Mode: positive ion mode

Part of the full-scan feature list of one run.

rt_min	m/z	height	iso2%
16.99	342.384	5.9e0	-
17.00	407.339	3.6e1	-
17.00	634.626	2.6e1	-
17.00	536.509	1.7e1	-
17.00	558.494	9.1e0	-
17.00	681.728	4.1e0	-
17.01	578.563	2.3e1	-
17.01	498.513	1.1e1	-
17.02	662.661	2.0e1	-
17.02	642.593	1.1e1	-
17.02	506.497	7.1e0	-
17.03	103.960	2.3e1	-
17.04	566.567	3.4e1	-
17.04	548.538	1.8e1	-
17.04	551.535	1.4e1	-
17.05	618.602	2.5e1	-
17.05	215.123	2.2e1	-
17.05	635.644	1.7e1	-
17.05	650.648	1.6e1	-
17.05	567.563	1.2e1	-
17.06	391.288	2.7e1	-
17.06	648.643	2.2e1	-
17.06	562.553	2.2e1	-
17.06	707.500	1.2e1	-
17.06	112.091	1.2e1	-
17.06	368.389	4.0e1	-
17.06	182.191	3.1e1	-
17.06	112.020	1.0e1	-
17.07	661.644	1.2e1	-
17.07	184.996	8.1e0	-
17.08	622.630	2.9e1	-
17.08	576.556	2.8e1	-
17.08	548.517	2.3e1	-
17.08	605.588	1.7e1	-
17.09	578.583	2.7e1	-
17.09	600.538	1.3e1	-
17.10	540.559	2.2e1	-
17.11	632.618	2.6e1	-
17.11	607.602	2.0e1	-
17.11	652.679	1.8e1	-
17.11	690.682	1.6e1	-
17.11	736.549	1.2e1	-
17.11	511.514	9.8e0	-
17.12	695.512	3.6e1	-
17.12	680.494	2.8e1	-
17.12	554.575	2.8e1	-
17.12	129.990	2.3e1	-
17.12	591.574	1.8e1	-
17.12	496.469	1.5e1	-
17.12	105.957	1.4e1	-
17.12	572.534	1.3e1	-
17.12	610.630	3.0e1	-
17.12	538.550	2.5e1	-
17.12	522.503	2.2e1	-
17.12	531.388	2.1e1	-
17.12	141.965	1.7e1	-
17.12	406.331	1.6e1	-
17.12	752.567	1.6e1	-
17.12	584.618	1.4e1	-
17.12	331.227	9.2e0	-
17.12	721.507	8.1e0	-
17.12	527.436	7.1e0	-
17.13	487.363	2.5e1	-
17.13	668.628	9.5e0	-
17.13	484.496	9.1e0	-
17.13	844.629	6.9e0	-
17.14	443.334	3.2e1	-
17.14	564.554	3.2e1	-
17.14	550.541	3.1e1	-
17.14	538.534	2.9e1	-
17.14	565.544	1.9e1	-
17.14	510.496	1.9e1	-
17.14	714.691	9.1e0	-
17.14	479.431	5.1e0	-
17.15	618.606	3.0e1	-
17.15	540.545	2.8e1	-
17.15	265.973	2.4e1	-
17.15	536.520	2.3e1	-
17.15	421.360	1.6e1	-
17.15	506.469	1.6e1	-
17.16	575.422	2.3e1	-
17.16	111.018	2.2e1	-
17.16	579.553	1.6e1	-
17.16	110.018	5.1e0	-
17.17	563.545	1.4e1	-
17.17	606.601	3.6e1	-
17.17	552.556	3.5e1	-
17.17	684.214	2.7e1	-
17.17	603.578	1.0e1	-
17.18	554.559	2.5e1	-
17.18	616.578	2.5e1	-
17.18	508.486	2.5e1	-
17.18	685.208	2.2e1	-
17.18	229.148	2.1e1	-
17.18	660.639	1.8e1	-
17.19	582.600	2.9e1	-
17.19	562.540	2.6e1	-
17.19	674.660	2.4e1	-
17.19	355.281	2.2e1	-
17.19	510.503	2.0e1	-
17.19	699.227	1.6e1	-
17.19	690.707	1.6e1	-
17.19	465.412	6.7e0	-
17.20	634.635	3.3e1	-
17.20	593.582	2.3e1	-
17.20	419.326	2.3e1	-
17.20	621.613	2.2e1	-
17.20	664.682	2.1e1	-
17.20	124.087	1.0e1	-
17.20	527.552	7.1e0	-
17.21	604.582	3.6e1	-
17.21	568.592	3.5e1	-
17.21	102.094	1.5e1	-
17.21	147.931	1.3e1	-
17.21	672.657	1.3e1	-
17.21	556.585	1.0e1	-
17.21	675.642	1.0e1	-
17.21	496.412	6.6e0	-
17.22	609.606	2.5e1	-
17.22	538.536	2.4e1	-
17.22	650.665	2.3e1	-
17.22	570.616	1.2e1	-
17.22	559.511	1.0e1	-
17.22	617.593	8.1e0	-
17.22	223.990	7.1e0	-
17.23	226.958	3.9e1	-
17.23	632.607	3.2e1	-
17.23	527.440	1.3e1	-
17.23	149.940	8.1e0	-
17.23	730.704	8.1e0	-
17.23	145.988	6.5e0	-
17.23	566.570	3.8e1	-
17.23	662.657	2.2e1	-
17.23	520.490	1.5e1	-
17.23	551.534	1.5e1	-
17.23	173.082	9.1e0	-
17.24	536.511	2.6e1	-
17.24	688.680	2.2e1	-
17.24	494.473	1.9e1	-
17.24	684.208	1.4e1	-
17.24	1004.289	5.1e0	-
17.25	619.603	1.6e1	-
17.25	684.622	9.1e0	-
17.25	540.437	7.1e0	-
17.26	580.584	3.9e1	-
17.26	554.580	2.6e1	-
17.26	616.591	2.3e1	-
17.26	406.335	1.7e1	-
17.26	661.660	1.0e1	-
17.27	570.475	2.5e1	-
17.27	554.569	2.3e1	-
17.27	630.597	2.2e1	-
17.27	637.628	1.4e1	-
17.27	547.484	1.1e1	-
17.27	452.406	9.1e0	-
17.28	608.619	3.9e1	-
17.28	596.602	3.8e1	-
17.28	636.640	3.0e1	-
17.28	141.963	1.7e1	-
17.28	577.541	1.4e1	-
17.28	105.952	1.2e1	-
17.28	259.157	1.1e1	-
17.28	654.620	9.1e0	-
17.28	702.733	1.0e1	-
17.29	365.892	1.0e1	-
17.29	667.687	7.1e0	-
17.30	622.637	3.7e1	-
17.31	620.609	3.6e1	-
17.31	576.553	3.5e1	-
17.31	662.663	2.5e1	-
17.31	621.435	1.7e1	-
17.31	629.565	8.1e0	-
17.32	620.624	3.8e1	-
17.32	536.529	2.6e1	-
17.32	326.886	1.2e1	-
17.32	469.925	8.9e0	-
17.32	707.494	8.1e0	-
17.33	623.628	2.0e1	-
17.33	215.133	1.9e1	-
17.33	586.535	1.1e1	-
17.33	698.677	1.0e1	-
17.34	606.601	3.2e1	-
17.34	588.557	2.2e1	-
17.34	575.411	2.1e1	-
17.34	441.312	1.7e1	-
17.34	616.578	1.7e1	-
17.34	649.657	1.3e1	-
17.34	197.981	1.1e1	-
17.34	701.702	7.1e0	-
17.34	443.336	3.1e1	-
17.35	604.571	3.4e1	-
17.35	592.571	3.1e1	-
17.35	690.710	1.1e1	-
17.35	157.094	7.1e0	-
17.36	674.678	2.2e1	-
17.36	111.021	1.9e1	-
17.36	569.593	1.1e1	-
17.36	603.577	8.1e0	-
17.36	145.986	7.1e0	-
17.37	596.612	3.8e1	-
